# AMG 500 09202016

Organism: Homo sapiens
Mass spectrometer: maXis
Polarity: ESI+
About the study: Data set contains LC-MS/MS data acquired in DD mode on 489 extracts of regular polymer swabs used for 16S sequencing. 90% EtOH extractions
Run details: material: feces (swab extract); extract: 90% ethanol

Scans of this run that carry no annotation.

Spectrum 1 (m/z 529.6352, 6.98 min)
over 70%:
529.6354
up to 10%:
89.0971, 95.1269, 109.1497, 131.1262, 133.1449, 149.1956, 177.1874, 526.4863, 527.6154

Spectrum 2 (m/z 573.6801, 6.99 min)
over 70%:
571.6285
30 to 70%:
573.6807
up to 10%:
89.0943

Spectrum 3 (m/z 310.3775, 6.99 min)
over 70%:
310.3773
10 to 30%:
275.3326, 293.3468
up to 10%:
81.0860, 83.1022, 86.0785, 95.1059, 97.1214, 100.0968, 111.1037, 111.1407, 114.1157, 121.1272, 123.1431, 125.1597, 128.1337, 135.1454, 142.1532, 149.1641, 156.1722, 276.3358, 294.3513

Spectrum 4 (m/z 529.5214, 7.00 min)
over 70%:
529.5226
10 to 30%:
311.3625
up to 10%:
81.0862, 89.0780, 95.1060, 109.1233, 121.1254, 133.1143, 135.1439, 144.1060, 149.1752, 166.1253, 185.1188, 193.2385, 289.3509, 312.3661, 333.2636, 347.4037, 349.3878, 377.2910, 437.3295, 527.4655

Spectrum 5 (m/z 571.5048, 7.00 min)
over 70%:
571.5054
up to 10%:
83.1025, 89.0788, 95.1046, 121.1239, 135.1449, 145.1342, 173.1749, 257.1796, 284.3263, 311.3645, 312.3602, 315.2101, 316.2137, 511.5119, 525.4840, 526.5206, 551.5757, 568.5479, 568.9777, 569.4443, 569.5217

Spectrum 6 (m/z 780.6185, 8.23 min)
over 70%:
227.2009
30 to 70%:
171.1377, 283.2630, 780.6217
10 to 30%:
199.1699, 228.2057
up to 10%:
95.0843, 115.1114, 117.0890, 172.1413, 175.1323, 255.2300, 256.2371, 284.2669, 285.2728, 311.2950

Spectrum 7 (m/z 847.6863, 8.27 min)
over 70%:
283.2635
10 to 30%:
255.2321, 284.2665, 311.2951, 845.5971
up to 10%:
98.9838, 256.2362, 312.2982

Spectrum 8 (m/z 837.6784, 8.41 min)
over 70%:
837.6793
up to 10%:
117.0910, 175.1357, 227.2008, 228.2041, 255.2331, 283.2635, 284.2669, 311.2951, 312.2998, 367.3558, 481.4814, 553.4069, 655.5081, 661.5395, 715.5100, 775.5450, 833.5684, 833.7286, 835.4747, 835.5858, 835.6627

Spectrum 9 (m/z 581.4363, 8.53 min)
over 70%:
581.4369
up to 10%:
89.0584, 95.0848, 227.1959, 228.2038, 229.2045, 243.1175, 283.2558, 299.3001, 311.3022, 367.3532, 368.3551, 381.2588

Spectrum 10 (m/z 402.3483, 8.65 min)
over 70%:
402.3506
30 to 70%:
137.0587, 177.0898
10 to 30%:
136.0518, 138.0641, 150.0652
up to 10%:
79.0511, 95.0852, 97.1039, 98.1013, 121.0638, 123.0427, 139.0696, 148.0531, 159.0774, 163.0737, 164.0810, 178.0942, 191.1036, 192.1135, 215.1505, 400.3052

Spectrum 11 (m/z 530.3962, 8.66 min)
over 70%:
165.0898, 430.3806
10 to 30%:
164.0826, 431.3838
up to 10%:
121.0639, 136.0871, 137.0954, 166.0946, 205.1205, 265.1084, 432.3905

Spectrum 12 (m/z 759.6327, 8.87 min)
over 70%:
283.2624
10 to 30%:
255.2323, 284.2653, 311.2940
up to 10%:
256.2330, 312.2974

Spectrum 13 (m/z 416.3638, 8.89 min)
over 70%:
416.3638
30 to 70%:
151.0747
10 to 30%:
150.0668, 191.1064
up to 10%:
122.0720, 123.0801, 135.0792, 152.0792, 164.0828, 165.0899, 177.0896, 192.1097, 205.1219

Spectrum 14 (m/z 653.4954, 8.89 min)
over 70%:
653.4955
up to 10%:
228.2051, 283.2587, 425.2880, 453.3097

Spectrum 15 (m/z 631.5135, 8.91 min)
over 70%:
227.2003, 255.2312
10 to 30%:
228.2035, 256.2342
up to 10%:
199.1668, 283.2636

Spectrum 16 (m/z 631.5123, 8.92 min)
over 70%:
227.1998, 255.2314
10 to 30%:
228.2025, 256.2348, 283.2610
up to 10%:
199.1693, 284.2651

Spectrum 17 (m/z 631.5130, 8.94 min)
over 70%:
227.1992, 255.2318
10 to 30%:
199.1698, 256.2326, 283.2603
up to 10%:
85.0996, 87.0414, 117.0702, 127.1106, 130.0858, 133.0845, 135.1165, 171.1377, 175.1423, 228.2009, 264.2661, 269.2415, 284.2662, 311.2958, 312.2948, 441.2274, 629.4872

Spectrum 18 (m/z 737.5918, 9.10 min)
over 70%:
737.5916
up to 10%:
115.0739, 165.0892, 283.2663, 284.2674, 311.2945, 481.3414, 734.6425, 735.4742, 735.5452

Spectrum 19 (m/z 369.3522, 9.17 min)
over 70%:
369.3525
10 to 30%:
81.0687, 109.1008, 135.1161, 147.1167, 161.1318, 175.1500
up to 10%:
83.0853, 95.0853, 97.1004, 111.1166, 123.1167, 133.1002, 137.1321, 149.1313, 203.1790, 215.1799, 229.1952, 233.2271, 243.2086, 259.2432, 287.2727

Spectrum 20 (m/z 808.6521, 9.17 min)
over 70%:
227.2010, 283.2635, 808.6531
30 to 70%:
255.2322
10 to 30%:
199.1706, 256.2346, 284.2631, 311.2967
up to 10%:
95.0853, 117.0901, 227.2359, 228.2131, 229.2124, 447.2180, 500.4293, 529.3340, 535.2609, 535.2916, 613.4318, 804.6066, 805.5773, 806.5984

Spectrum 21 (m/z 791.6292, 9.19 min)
over 70%:
283.2664
30 to 70%:
199.1690, 227.2013, 255.2324, 311.2946, 789.6237
10 to 30%:
284.2675
up to 10%:
101.0704, 117.0909, 187.0383, 200.1729, 219.1730, 231.1517, 256.2387, 278.1262, 309.2722, 312.2974, 413.3923, 747.4938, 787.6109, 788.5271, 791.6375

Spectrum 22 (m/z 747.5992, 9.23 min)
over 70%:
227.2001, 283.2639
30 to 70%:
255.2326
10 to 30%:
228.2045, 256.2358, 284.2671
up to 10%:
199.1676, 311.2957

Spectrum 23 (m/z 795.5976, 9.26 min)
over 70%:
795.5977
30 to 70%:
793.6561
up to 10%:
175.1344, 227.2024, 228.2036, 255.2323, 256.2402, 283.2621, 284.2675, 309.2783, 310.2838, 311.2943, 312.3034, 791.6352, 792.5704, 792.6593, 793.4969, 793.5554

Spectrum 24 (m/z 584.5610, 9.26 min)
over 70%:
566.5515, 584.5644
30 to 70%:
296.2946, 298.3115
10 to 30%:
97.1032, 268.2629, 268.3008, 280.3041, 297.3007, 548.5421, 564.5421, 567.5580, 568.5607
up to 10%:
83.0839, 95.0874, 269.3090, 281.3022, 299.3126, 314.3090, 316.3142, 549.5383, 582.5425

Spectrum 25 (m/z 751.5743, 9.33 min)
over 70%:
751.5751
up to 10%:
75.0983, 118.0792, 133.0876, 186.1155, 187.1487, 189.1038, 209.1111, 235.2488, 255.2377, 283.2658, 284.2703, 309.2834, 339.2838, 351.0210, 747.5113, 747.6248, 748.2046, 748.5284, 748.6237, 749.4839, 749.6348

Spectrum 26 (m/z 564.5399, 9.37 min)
over 70%:
264.2705
30 to 70%:
265.2710, 546.5291
10 to 30%:
282.2796, 547.5304
up to 10%:
81.0683, 89.0601, 121.1031, 151.1436, 166.0936, 177.1615, 247.2424, 252.2716, 262.2540, 264.0728, 310.3211, 516.5152, 528.5073, 529.5124, 548.5298, 561.3427, 562.3527

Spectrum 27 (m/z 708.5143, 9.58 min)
over 70%:
663.4537
30 to 70%:
495.2710, 664.4611
10 to 30%:
327.0812, 383.1475, 439.2030, 496.2681, 551.3346, 607.3982, 608.3999, 708.5063
up to 10%:
133.0988, 147.1179, 251.0493, 384.1490, 552.3442, 596.2277, 609.4053, 663.3837, 665.4552, 665.5033, 705.4922

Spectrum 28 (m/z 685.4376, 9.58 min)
over 70%:
685.4372
10 to 30%:
664.6273
up to 10%:
84.0804, 109.1032, 113.1344, 122.1030, 154.1232, 157.1270, 262.2591, 263.2595, 264.2384, 280.2690, 311.2960, 440.1954, 609.3990, 646.6108, 664.2514, 665.4618, 665.6297, 682.6026, 682.6381, 683.6442

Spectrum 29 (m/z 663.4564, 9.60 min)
over 70%:
439.2047, 495.2669, 607.3931, 663.4558
30 to 70%:
327.0774, 383.1443, 608.3998
10 to 30%:
147.1174, 251.0495, 384.1442, 440.2093, 496.2693, 551.3314, 552.3362
up to 10%:
175.0192, 233.0357, 252.0537, 307.1104, 328.0799, 363.1779, 385.1464, 609.3983

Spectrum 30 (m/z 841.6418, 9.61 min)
over 70%:
841.6412
up to 10%:
227.2016, 255.2320, 256.2408, 283.2702, 284.2645, 312.2927, 837.6842, 838.7015

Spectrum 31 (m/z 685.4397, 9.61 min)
over 70%:
685.4374
30 to 70%:
664.6277, 682.6415
10 to 30%:
93.0665, 236.1415, 280.2652, 297.7532, 440.2115, 682.4538, 683.6334
up to 10%:
81.0305, 94.0691, 204.1884, 207.1687, 231.2150, 339.3281, 378.3736, 395.2619, 646.6187, 665.6145, 682.8021, 683.4529

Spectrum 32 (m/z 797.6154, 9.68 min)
over 70%:
797.6150
up to 10%:
188.0718, 283.2678, 311.2850, 378.8110, 443.3748, 514.3336, 793.5027, 793.5651, 793.6707, 794.6746

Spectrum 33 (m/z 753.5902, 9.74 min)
over 70%:
753.5873
up to 10%:
239.1013, 283.2657, 307.1430, 311.3080, 326.2513, 497.3239, 521.8084, 526.3780, 585.5193, 589.8146, 626.0488, 694.6959, 710.3785, 747.3353, 749.5714, 749.6505, 750.5529, 750.6362, 751.4568, 751.6086, 751.6492

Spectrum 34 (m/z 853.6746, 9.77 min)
over 70%:
853.6766
up to 10%:
143.0871, 283.2654, 284.2701, 293.2737, 311.2965, 327.2934, 337.2310, 372.3166, 488.3322, 596.9628, 687.9856, 728.7205, 808.0109, 849.6631, 850.6431, 850.6964, 850.7407, 850.8297, 851.5535, 851.6680, 851.7267

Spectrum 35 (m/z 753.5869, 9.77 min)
over 70%:
753.5923
10 to 30%:
750.6354
up to 10%:
173.1170, 264.2731, 311.2953, 561.2034, 569.3559, 612.4985, 709.3712, 748.0477, 749.5319, 749.5736, 749.6144, 750.0322, 750.3897, 750.7010, 751.4451, 751.5181, 751.6287

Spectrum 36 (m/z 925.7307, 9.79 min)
over 70%:
925.7377
up to 10%:
123.1161, 203.8691, 247.9377, 270.2482, 293.0772, 301.1200, 309.9270, 311.0698, 311.2949, 312.2977, 452.9352, 510.3874, 564.9754, 613.3320, 641.4772, 660.4763, 758.2999, 857.7448, 868.6417, 912.1782, 922.0192

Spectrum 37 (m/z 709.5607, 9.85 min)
over 70%:
709.5630
up to 10%:
102.0650, 147.1154, 255.1739, 257.2403, 272.1443, 291.2824, 311.2945, 592.4506, 620.5384, 651.5861, 655.8184, 660.8528, 662.8381, 705.5130, 706.5140, 707.4753

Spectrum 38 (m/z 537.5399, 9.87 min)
over 70%:
282.2820
30 to 70%:
299.3069, 537.5386
10 to 30%:
281.2961, 283.2829
up to 10%:
128.0521, 133.0992, 165.0798, 183.1005, 233.1454, 267.2130, 281.2676, 284.3042, 300.3152, 310.3113, 327.3347, 336.8086, 360.0332, 519.5317, 534.3475, 534.4695

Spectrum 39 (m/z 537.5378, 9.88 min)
over 70%:
282.2819
30 to 70%:
299.3087, 537.5355
10 to 30%:
281.2942
up to 10%:
95.0886, 96.0895, 105.0710, 145.0932, 147.1197, 193.1012, 250.8383, 269.2187, 271.2958, 280.2880, 280.3084, 283.2827, 300.3092, 311.2899, 327.3382, 328.3438, 534.3822, 535.3607

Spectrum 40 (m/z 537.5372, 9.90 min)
over 70%:
282.2818
30 to 70%:
281.2956, 299.3070, 537.5392
10 to 30%:
283.2847
up to 10%:
98.0125, 98.9857, 101.0693, 106.0772, 169.1074, 206.1103, 220.1786, 255.2308, 282.3499, 284.2422, 300.3098, 301.3156, 305.1615, 395.3983, 438.3162, 535.3344, 535.5261

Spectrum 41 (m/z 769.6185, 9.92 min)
over 70%:
769.6196
10 to 30%:
767.6019
up to 10%:
83.0893, 119.0867, 167.0728, 255.1011, 265.1518, 283.2629, 299.2564, 311.2980, 312.2891, 356.2652, 429.2813, 464.2927, 502.3416, 511.3795, 514.3972, 551.5203, 592.0473, 767.4719, 767.5475, 767.7355

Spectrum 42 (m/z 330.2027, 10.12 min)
over 70%:
124.0860, 207.1249
30 to 70%:
165.1113, 282.8808
10 to 30%:
107.0610, 139.8658, 148.0852, 166.0943, 208.1267, 226.8981, 230.1431
up to 10%:
180.8841, 182.8836, 200.8726, 218.8637, 231.1154, 248.1580, 284.8804, 285.1380, 308.8949, 309.8941, 323.9333

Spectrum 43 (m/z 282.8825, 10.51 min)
over 70%:
253.8871
10 to 30%:
113.9618, 127.0736, 135.1185, 141.9555, 159.9689, 167.1366, 169.8904, 171.1534, 171.9384, 174.1433, 180.8865, 186.9323, 204.8933, 224.8800, 226.8940, 231.8972, 233.8971, 238.9019, 253.9198, 260.8918, 275.8971

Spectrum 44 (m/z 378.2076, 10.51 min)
over 70%:
355.1912
30 to 70%:
164.9990, 335.1685, 353.1756, 356.1959
10 to 30%:
91.0520, 166.9788, 175.0230, 201.0208, 224.8944, 241.0531, 275.8473, 281.1363, 283.1072, 291.1010, 307.8527, 313.8244, 327.1671, 333.1458, 333.1663, 337.1878, 354.1986

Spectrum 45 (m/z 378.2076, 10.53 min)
over 70%:
355.1925
30 to 70%:
333.1536, 335.1698, 353.1950
10 to 30%:
130.9798, 149.0084, 151.9988, 164.9968, 188.0195, 194.0700, 198.8957, 237.0592, 278.8700, 286.8766, 306.8690, 318.0894, 329.0956, 331.1562, 331.3055, 340.3495, 340.8435, 357.2094

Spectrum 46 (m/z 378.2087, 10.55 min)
over 70%:
355.1927
30 to 70%:
335.1669, 337.1835, 353.1869, 356.1930
10 to 30%:
79.0539, 138.9883, 146.0029, 150.9843, 158.9798, 179.0133, 231.8450, 250.0108, 294.8099, 295.8409, 301.2621, 303.1104, 329.1172, 331.2123, 332.1530, 353.8932, 354.2049

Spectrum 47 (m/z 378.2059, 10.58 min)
over 70%:
355.1931
30 to 70%:
329.8237, 335.1653, 337.1801, 356.1961
10 to 30%:
187.0041, 249.8581, 253.8278, 265.0879, 283.0912, 283.8616, 303.8653, 305.3580, 315.8896, 323.8388, 333.1643, 334.1686, 336.1670, 341.8107, 353.1788, 353.8543, 357.1983

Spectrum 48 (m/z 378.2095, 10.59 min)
over 70%:
355.1927
30 to 70%:
335.1656
10 to 30%:
330.8785, 334.1531, 336.1681, 337.1783, 352.7975, 353.1815, 354.1927, 356.1950, 357.2023
up to 10%:
181.0385, 188.0227, 189.0007, 223.1848, 226.8898, 227.2012, 272.3376, 321.3640, 333.1492, 354.8515, 358.7714

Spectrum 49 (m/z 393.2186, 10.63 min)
over 70%:
347.1900
30 to 70%:
348.1882, 365.1953
10 to 30%:
97.0978, 149.0227, 159.9752, 164.0149, 179.0514, 191.0603, 201.0376, 225.0631, 228.0425, 229.0220, 270.0876, 304.8653, 309.1548, 311.1715, 325.1471, 327.1481, 329.1772, 336.1750, 345.1878

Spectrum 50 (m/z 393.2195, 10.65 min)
over 70%:
347.1907
30 to 70%:
329.1792, 348.1903, 365.2003
10 to 30%:
149.0237, 157.0298, 159.9681, 162.9837, 165.0410, 179.0526, 190.8734, 207.0826, 218.8029, 227.0400, 241.2582, 255.0866, 327.1635, 330.1914, 332.3332, 350.8744, 366.2192, 371.1913

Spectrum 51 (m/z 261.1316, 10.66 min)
over 70%:
261.1306
10 to 30%:
222.9163
up to 10%:
87.0417, 117.9718, 136.9554, 143.8841, 146.9600, 152.9262, 168.9282, 173.8660, 177.0228, 179.8962, 196.8764, 197.9150, 215.9005, 218.8767, 229.0682, 231.9097, 237.9016, 237.9438, 242.8853, 252.8831

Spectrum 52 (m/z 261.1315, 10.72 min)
over 70%:
261.1316
10 to 30%:
84.9601, 178.8924, 181.8920, 183.9109, 200.9761, 204.9451, 217.0001, 218.8106, 219.9385, 237.0649, 237.9324, 250.9366, 254.8823, 255.9253, 258.8719, 259.1116
up to 10%:
125.9966, 249.9063, 259.2116

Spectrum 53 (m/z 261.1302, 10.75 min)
over 70%:
261.1317
10 to 30%:
77.0405, 113.0369, 118.9403, 136.9595, 152.9315, 157.9910, 159.9664, 162.9855, 163.0052, 179.8753, 191.8971, 200.8499, 225.9905, 226.8969, 236.9130
up to 10%:
166.0887, 189.8418, 191.0605, 214.9275, 239.9471, 249.9034

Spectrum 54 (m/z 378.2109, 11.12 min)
over 70%:
355.1905
10 to 30%:
331.1230, 334.1735, 335.1703, 337.1842, 338.1760, 353.1793, 356.2019
up to 10%:
80.9520, 97.1019, 136.0556, 146.9851, 179.0557, 208.8804, 238.1006, 295.1015, 330.7601, 332.1718, 336.1713, 337.8335, 348.8472, 349.1941

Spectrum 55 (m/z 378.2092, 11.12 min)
over 70%:
355.1913
30 to 70%:
356.1952
10 to 30%:
185.0203, 210.0285, 333.1862, 335.1671, 337.1819, 352.1858, 353.1939
up to 10%:
138.9862, 155.0115, 240.8329, 243.9404, 256.8992, 262.0392, 283.1161, 295.9242, 297.1387, 321.3541, 345.9682, 347.8250, 353.0948

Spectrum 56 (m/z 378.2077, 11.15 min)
over 70%:
355.1960
30 to 70%:
335.1661, 356.1972
10 to 30%:
95.0829, 105.0325, 138.9869, 151.9860, 168.9297, 180.9965, 186.9381, 219.0814, 245.8134, 259.9937, 281.1058, 289.8489, 291.3096, 294.8924, 319.8891, 333.1714, 337.1726, 353.1910, 376.1611

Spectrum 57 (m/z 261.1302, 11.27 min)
over 70%:
261.1299
10 to 30%:
84.9622, 247.9436
up to 10%:
120.9632, 126.9671, 130.0618, 155.9738, 158.0404, 165.9678, 189.9878, 190.8591, 203.9821, 214.2131, 219.9343, 229.1490, 231.9093, 235.9280, 236.8794, 237.9455, 239.9959, 255.9161, 259.1190

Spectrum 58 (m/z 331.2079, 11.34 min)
over 70%:
331.2079
10 to 30%:
93.9435, 97.0978, 133.0490, 179.8853, 208.0784, 223.8945, 226.8958, 253.0803, 268.9814, 281.8290, 282.8802, 329.1914
up to 10%:
95.0811, 147.1389, 208.8840, 227.0739, 237.9133, 252.1144, 260.8172, 326.8515, 329.1452

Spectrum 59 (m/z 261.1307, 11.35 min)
over 70%:
261.1271
10 to 30%:
147.0157, 177.9908, 204.7929, 232.0204, 244.1604
up to 10%:
112.9696, 133.0625, 158.9913, 213.9807, 244.8636, 258.9515

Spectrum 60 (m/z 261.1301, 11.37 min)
over 70%:
261.1295
10 to 30%:
81.0699, 146.1079, 157.0826, 222.9370, 254.9458
up to 10%:
131.9873, 164.8948, 174.9469, 220.9616, 228.9344, 232.1453

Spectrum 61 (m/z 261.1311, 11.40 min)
over 70%:
261.1321
10 to 30%:
152.9289, 186.9371, 259.1214
up to 10%:
155.1318, 184.9496, 189.1617, 230.1480

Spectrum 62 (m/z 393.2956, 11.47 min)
over 70%:
393.2995
30 to 70%:
149.0195
10 to 30%:
97.0603, 133.9718, 165.1163, 225.1643, 227.1918, 227.9039, 244.8698, 273.1627, 280.8611, 307.1498, 329.1817, 345.1915, 349.8424, 349.9673, 353.2244, 367.2151, 380.3052, 391.2052
up to 10%:
151.0328, 363.2015

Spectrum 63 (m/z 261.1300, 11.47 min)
over 70%:
261.1275
10 to 30%:
106.0446, 108.0887, 204.0373, 225.8859, 226.8885, 259.1143
up to 10%:
201.0461, 244.1759
